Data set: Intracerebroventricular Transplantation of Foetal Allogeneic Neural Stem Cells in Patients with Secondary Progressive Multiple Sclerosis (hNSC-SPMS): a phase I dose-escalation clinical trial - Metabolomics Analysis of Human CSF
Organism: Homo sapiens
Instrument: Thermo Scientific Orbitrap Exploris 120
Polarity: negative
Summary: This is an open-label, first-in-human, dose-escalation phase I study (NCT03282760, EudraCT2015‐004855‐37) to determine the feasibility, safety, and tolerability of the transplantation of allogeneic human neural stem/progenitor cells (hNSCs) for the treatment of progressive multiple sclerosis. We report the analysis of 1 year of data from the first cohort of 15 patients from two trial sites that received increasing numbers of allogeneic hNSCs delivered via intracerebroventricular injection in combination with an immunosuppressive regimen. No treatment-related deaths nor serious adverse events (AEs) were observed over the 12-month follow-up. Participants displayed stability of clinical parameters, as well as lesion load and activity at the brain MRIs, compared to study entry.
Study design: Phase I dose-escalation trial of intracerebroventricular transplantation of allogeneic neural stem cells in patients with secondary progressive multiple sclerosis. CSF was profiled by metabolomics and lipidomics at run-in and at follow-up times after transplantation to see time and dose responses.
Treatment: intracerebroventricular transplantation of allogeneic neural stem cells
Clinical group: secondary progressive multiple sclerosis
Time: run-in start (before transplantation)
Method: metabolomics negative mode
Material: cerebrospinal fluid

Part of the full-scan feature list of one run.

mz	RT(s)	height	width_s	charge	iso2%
331.050	41	2.1e5	2	-	-
112.986	42	1.3e6	2	-	-
199.059	42	9.0e5	2	-	-
201.035	42	6.6e5	1	-	-
249.047	42	2.0e5	2	-	-
191.020	42	1.2e6	1	-	-
241.012	42	1.0e6	1	-	-
165.077	42	9.6e5	1	-	-
197.043	42	8.2e5	2	-	-
194.991	42	6.9e5	1	-	-
419.018	42	6.9e5	1	-	-
219.015	42	6.3e5	1	-	-
211.022	42	6.1e5	1	-	-
73.030	42	5.7e5	1	-	-
245.064	42	5.6e5	1	-	-
157.087	42	4.6e5	2	-	-
523.002	42	3.9e5	2	-	-
184.059	42	2.9e5	2	-	-
171.103	42	2.5e5	4	-	-
628.966	42	2.0e5	2	-	-
353.072	42	1.0e6	1	-	-
642.981	42	8.7e5	6	-	-
83.014	42	7.5e5	1	-	-
245.078	42	6.3e5	1	-	-
287.038	42	3.5e5	1	-	-
398.988	42	2.9e5	4	-	-
561.981	42	2.5e5	6	-	-
546.963	42	2.4e5	3	-	-
464.959	42	2.3e5	3	-	-
316.984	42	2.2e5	6	-	-
672.991	42	2.1e5	2	-	-
606.999	42	2.0e5	4	-	-
590.989	42	1.9e5	4	-	-
480.991	42	1.8e5	1	-	-
754.995	42	1.7e5	1	-	-
93.021	42	1.4e5	2	-	-
478.975	43	1.2e6	8	-	-
467.011	43	5.3e5	4	-	-
567.027	43	4.7e5	2	-	-
682.974	43	4.5e5	4	-	-
288.989	43	3.5e5	3	-	-
577.010	43	3.3e5	4	-	-
525.016	43	2.7e5	4	-	-
74.962	43	2.6e5	3	-	-
221.002	43	2.4e5	5	-	-
764.976	43	2.3e5	7	-	-
576.952	43	2.3e5	8	-	-
822.982	43	2.0e5	2	-	-
322.968	43	2.0e5	1	-	-
443.014	43	1.7e5	1	-	-
635.015	43	1.5e5	2	-	-
303.005	43	1.4e6	5	-	-
166.994	43	1.4e6	7	-	-
75.009	43	1.2e6	5	-	-
164.072	43	7.3e5	2	-	-
778.992	43	7.0e5	7	1	-
182.013	43	5.1e5	7	-	-
246.075	43	3.6e5	1	-	-
649.030	43	3.3e5	4	-	-
370.992	43	3.0e5	4	-	-
386.943	43	2.3e5	6	-	-
408.969	43	1.9e5	5	-	-
156.965	43	1.8e5	2	-	-
385.008	43	1.4e6	5	-	-
560.978	43	1.3e6	8	-	-
248.997	43	1.1e6	7	-	-
591.025	43	1.1e6	8	1	-
495.006	43	9.6e5	8	-	-
600.971	43	7.5e5	7	-	-
950.928	43	5.5e5	6	-	-
666.942	43	5.1e5	7	-	-
681.963	43	5.0e5	6	-	-
673.950	43	4.2e5	6	-	-
584.939	43	4.2e5	7	-	-
661.969	43	4.1e5	3	-	-
860.995	43	3.1e5	6	-	-
788.938	43	2.8e5	5	-	-
854.909	43	2.8e5	6	-	-
740.979	43	2.5e5	6	-	-
658.976	43	2.3e5	4	-	-
578.955	43	2.3e5	4	-	-
870.940	43	1.9e5	6	-	-
382.956	43	1.9e5	4	-	-
314.078	43	1.9e5	2	-	-
553.012	43	1.8e5	4	-	-
836.998	43	1.1e5	2	-	-
84.991	43	1.2e6	8	-	-
518.967	43	7.1e5	8	-	-
591.947	43	4.9e5	6	-	-
124.002	43	3.4e5	6	-	-
763.965	43	3.2e5	5	-	-
702.971	43	2.8e5	2	-	-
574.952	43	2.4e5	2	-	-
326.966	43	2.2e5	6	-	-
549.014	43	1.9e5	4	-	-
654.979	43	1.7e5	3	-	-
966.902	43	1.5e5	3	-	-
354.961	44	4.7e5	9	-	-
451.983	44	3.7e5	8	-	-
490.973	44	3.0e5	5	-	-
799.910	44	1.9e5	3	-	-
558.961	44	5.4e5	6	-	-
581.914	44	3.4e5	5	-	-
278.986	44	3.3e5	8	-	-
585.965	44	2.7e5	5	-	-
428.977	44	2.0e5	5	-	-
496.009	44	1.3e5	4	-	-
638.947	44	1.4e6	6	-	-
720.950	44	1.1e6	6	-	-
442.993	44	8.6e5	7	-	-
493.994	44	6.5e5	8	-	-
640.964	44	4.7e5	6	-	-
908.918	44	4.5e5	6	-	-
672.971	44	4.2e5	8	-	-
615.991	44	4.0e5	7	-	-
696.932	44	3.5e5	6	-	-
685.931	44	3.2e5	6	-	-
712.984	44	2.7e5	4	-	-
820.917	44	2.6e5	6	-	-
772.906	44	2.4e5	6	-	-
762.921	44	2.3e5	2	-	-
690.903	44	2.2e5	6	-	-
625.941	44	2.2e5	2	-	-
936.912	44	1.8e5	2	-	-
761.924	44	1.7e5	1	-	-
618.951	44	1.1e6	6	-	-
182.989	44	8.6e5	10	-	-
671.933	44	6.7e5	6	-	-
320.997	44	6.5e5	8	-	-
558.455	44	3.4e5	6	-	-
757.901	44	3.4e5	5	-	-
787.928	44	3.2e5	6	-	-
572.976	44	3.1e5	5	-	-
884.899	44	3.0e5	5	-	-
706.934	44	2.9e5	7	-	-
624.932	44	2.8e5	8	-	-
497.963	44	2.7e5	6	-	-
782.930	44	2.3e5	6	-	-
791.894	44	1.9e5	5	-	-
596.937	44	1.9e5	4	-	-
458.910	44	1.8e5	1	-	-
127.038	44	1.8e5	7	-	-
845.967	44	1.8e5	6	-	-
511.027	44	1.8e5	3	-	-
232.966	45	9.3e5	9	-	-
575.997	45	7.9e5	7	-	-
810.883	45	5.5e5	5	-	-
619.453	45	3.5e5	5	-	-
546.474	45	3.4e5	7	2	-
850.876	45	3.0e5	6	-	-
553.960	45	2.2e5	5	-	-
241.056	45	1.9e5	65	-	-
660.931	45	1.8e5	2	-	-
212.090	45	1.5e5	2	-	-
733.940	45	7.6e5	5	-	-
528.932	45	5.5e5	6	-	-
606.942	45	4.7e5	5	-	-
647.944	45	4.1e5	5	1	-
483.966	45	4.1e5	5	-	-
716.900	45	3.8e5	5	-	-
664.925	45	3.6e5	6	-	-
100.010	45	3.3e5	8	-	-
746.422	45	3.0e5	4	-	-
495.946	45	2.5e5	6	-	-
769.881	45	2.4e5	5	-	-
562.926	45	2.3e5	6	-	-
544.935	45	2.2e5	2	-	-
766.419	45	1.9e5	2	-	-
606.928	45	1.7e5	4	-	-
794.910	45	1.6e5	2	-	-
830.880	45	1.5e5	4	-	-
428.022	45	1.1e6	6	1	-
91.022	45	1.0e6	6	-	-
622.916	45	9.7e5	6	1	-
590.968	45	7.5e5	6	-	-
548.957	45	6.2e5	7	-	-
667.939	45	5.1e5	3	1	-
748.945	45	4.0e5	7	-	-
642.912	45	3.4e5	6	-	-
618.923	45	3.3e5	5	-	-
638.919	45	3.3e5	4	-	-
697.993	45	2.7e5	7	-	-
808.935	45	2.6e5	3	-	-
736.924	45	2.6e5	6	-	-
818.871	45	2.2e5	4	-	-
894.901	45	1.8e5	4	-	-
924.892	45	1.7e5	3	-	-
842.888	45	1.7e5	6	-	-
138.999	45	1.7e5	2	-	-
654.893	45	1.6e5	5	-	-
83.025	45	1.5e5	3	-	-
786.922	45	1.3e6	6	-	-
704.919	45	1.3e6	6	1	-
545.973	45	1.1e6	6	1	-
556.944	45	1.0e6	7	-	-
314.969	45	8.0e5	8	-	-
426.961	45	7.6e5	7	-	-
569.934	45	6.6e5	6	1	-
436.964	45	6.3e5	8	-	-
744.912	45	6.1e5	6	-	-
142.996	45	5.5e5	8	-	-
660.454	45	5.4e5	3	-	-
538.965	45	4.6e5	6	-	-
765.917	45	4.5e5	6	-	-
620.968	45	4.4e5	6	-	-
630.960	45	4.0e5	8	-	-
738.913	45	3.4e5	4	-	-
798.903	45	3.3e5	6	-	-
659.924	45	3.3e5	6	-	-
548.929	45	3.1e5	5	-	-
578.451	45	3.0e5	5	-	-
347.020	45	2.8e5	7	-	-
675.898	45	2.7e5	4	-	-
524.939	45	2.5e5	6	-	-
676.964	45	2.5e5	4	-	-
932.879	45	2.4e5	6	-	-
634.897	45	2.4e5	3	-	-
672.435	45	2.3e5	6	-	-
615.908	45	2.3e5	1	-	-
225.024	45	2.2e5	4	-	-
880.906	45	2.2e5	5	-	-
855.908	45	1.9e5	2	-	-
196.983	45	1.5e5	2	-	-
779.997	45	1.5e5	3	-	-
606.971	46	1.1e6	6	2	-
647.972	46	8.8e5	6	-	-
524.967	46	8.3e5	6	-	-
504.971	46	7.5e5	6	-	-
884.957	46	6.5e5	6	1	-
745.921	46	6.2e5	5	1	-
164.978	46	5.7e5	5	-	-
662.909	46	5.4e5	6	-	-
753.936	46	5.0e5	5	-	-
594.990	46	4.7e5	6	-	-
652.944	46	4.5e5	5	-	-
683.913	46	4.4e5	6	-	-
614.929	46	3.9e5	6	-	-
603.928	46	3.8e5	6	-	-
475.951	46	3.7e5	4	-	-
778.935	46	3.0e5	6	-	-
679.920	46	2.9e5	6	1	-
611.437	46	2.9e5	5	-	-
509.944	46	2.8e5	6	-	-
720.921	46	2.8e5	5	-	-
577.921	46	2.6e5	4	-	-
708.940	46	2.5e5	4	-	-
517.453	46	2.2e5	5	-	-
812.898	46	2.2e5	4	-	-
713.436	46	2.1e5	5	-	-
888.922	46	2.0e5	3	-	-
521.925	46	2.0e5	3	-	-
544.964	46	2.0e5	4	-	-
705.420	46	1.9e5	4	-	-
183.014	46	1.7e5	5	-	-
765.888	46	1.6e5	4	-	-
900.874	46	1.6e5	2	-	-
633.954	46	1.5e5	2	-	-
220.945	46	1.4e5	3	-	-
360.990	46	8.0e5	7	-	-
892.887	46	5.0e5	5	-	-
524.996	46	4.0e5	8	-	-
794.938	46	4.0e5	4	-	-
726.932	46	3.6e5	6	-	-
689.475	46	3.0e5	3	-	-
909.925	46	2.9e5	4	-	-
755.953	46	2.7e5	6	-	-
753.908	46	2.5e5	4	-	-
600.465	46	2.1e5	2	-	-
576.998	46	1.8e5	5	-	-
736.896	46	1.8e5	6	-	-
630.903	46	1.6e5	6	-	-
679.949	46	1.5e5	5	-	-
248.985	46	1.4e5	5	-	-
610.935	46	7.8e5	6	-	-
712.935	46	7.0e5	6	-	-
614.958	46	4.3e5	4	2	-
728.880	46	4.1e5	6	-	-
566.471	46	4.0e5	6	-	-
553.988	46	4.0e5	5	-	-
227.101	46	3.3e5	5	-	-
729.975	46	3.0e5	6	-	-
851.884	46	2.4e5	5	1	-
512.987	46	2.2e5	6	-	-
916.848	46	2.2e5	2	-	-
601.911	46	2.2e5	5	-	-
811.890	46	2.2e5	3	-	-
627.934	46	2.1e5	3	-	-
597.917	46	2.1e5	2	-	-
785.885	46	2.0e5	2	-	-
754.438	46	2.0e5	3	-	-
900.930	46	1.8e5	5	-	-
180.067	46	1.4e5	2	-	-
94.981	46	1.3e5	1	-	-
586.974	47	1.2e6	6	-	-
692.939	47	8.7e5	6	1	-
630.932	47	7.4e5	6	-	-
826.915	47	6.5e5	6	-	-
589.930	47	5.4e5	5	-	-
724.915	47	4.6e5	4	-	-
644.929	47	4.3e5	5	-	-
628.477	47	3.5e5	6	-	-
585.936	47	3.1e5	7	-	-
656.911	47	2.5e5	7	-	-
802.897	47	2.5e5	6	-	-
479.978	47	2.0e5	8	-	-
494.995	47	2.0e5	7	-	-
412.993	47	1.9e5	6	-	-
859.901	47	1.9e5	4	-	-
652.916	47	1.8e5	3	-	-
840.911	47	1.6e5	2	-	-
507.927	47	1.5e5	5	-	-
93.021	47	1.5e5	12	-	-
346.974	47	1.3e5	2	-	-
897.946	47	1.3e5	2	-	-
700.954	47	6.8e5	6	-	-
654.921	47	3.0e5	7	-	-
565.940	47	2.8e5	6	1	-
779.914	47	2.7e5	6	-	-
869.930	47	2.5e5	6	-	-
701.456	47	2.3e5	6	-	-
860.937	47	2.0e5	5	-	-
676.906	47	1.8e5	6	-	-
749.944	47	1.8e5	4	-	-
799.404	47	1.6e5	2	-	-
760.885	47	1.6e5	5	-	-
660.931	47	1.5e5	3	-	-
686.432	47	1.3e5	3	-	-
546.963	47	1.1e5	2	-	-
579.966	47	5.9e5	6	-	-
536.948	47	5.5e5	6	2	-
663.918	47	4.7e5	6	-	-
599.457	47	4.1e5	6	-	-
761.923	47	2.5e5	3	-	-
734.947	47	2.4e5	7	-	-
908.860	47	2.3e5	5	-	-
529.940	47	2.2e5	2	-	-
768.873	47	2.1e5	7	-	-
659.952	47	1.2e6	6	-	-
802.953	47	9.2e5	6	1	-
577.949	47	9.1e5	5	-	-
651.937	47	8.4e5	6	-	-
508.964	47	7.9e5	6	-	-
774.941	47	5.7e5	6	1	-
926.967	47	4.9e5	6	-	-
827.923	47	4.5e5	5	-	-
709.979	47	4.3e5	5	-	-
741.956	47	4.2e5	5	-	-
640.458	47	4.0e5	6	1	-
635.963	47	3.3e5	5	-	-
674.452	47	3.2e5	3	-	-
648.474	47	3.2e5	4	-	-
712.963	47	3.1e5	7	-	-
635.991	47	2.9e5	6	-	-
693.440	47	2.8e5	6	-	-
741.928	47	2.8e5	5	1	-
669.479	47	2.8e5	5	-	-
697.911	47	2.7e5	6	-	-
750.980	47	2.7e5	7	-	-
777.898	47	2.5e5	5	-	-
921.908	47	2.5e5	5	-	-
525.469	47	1.8e5	2	-	-
893.892	47	1.8e5	2	-	-
794.966	47	1.6e5	4	-	-
804.464	47	1.5e5	2	-	-
936.912	47	1.5e5	2	-	-
639.957	48	1.3e6	6	-	-
627.976	48	1.2e6	6	1	-
565.969	48	1.1e6	6	-	-
557.953	48	1.1e6	6	-	-
721.959	48	1.0e6	5	-	-
403.000	48	9.7e5	9	-	-
868.925	48	9.6e5	6	-	-
844.964	48	8.7e5	6	-	-
668.977	48	7.3e5	6	-	-
611.943	48	5.3e5	6	-	-
587.476	48	4.5e5	6	-	-
815.943	48	4.1e5	5	-	-
688.945	48	4.0e5	5	-	-
806.919	48	3.9e5	3	-	-
626.937	48	3.8e5	5	-	-
700.926	48	3.8e5	5	-	-
839.905	48	3.5e5	5	-	-
966.959	48	3.2e5	6	-	-
594.961	48	3.2e5	7	-	-
767.934	48	3.2e5	4	-	-
740.003	48	3.1e5	1	-	-
782.957	48	3.0e5	5	-	-
722.461	48	2.9e5	5	-	-
775.443	48	2.6e5	5	2	-
702.971	48	2.5e5	2	-	-
770.948	48	2.4e5	4	-	-
876.913	48	2.3e5	5	-	-
570.435	48	2.3e5	5	-	-
832.896	48	2.2e5	4	-	-
754.973	48	2.1e5	8	-	-
648.445	48	2.0e5	3	-	-
633.450	48	1.8e5	2	-	-
607.444	48	1.8e5	2	-	-
494.949	48	1.7e5	4	-	-
709.443	48	1.6e5	1	-	-
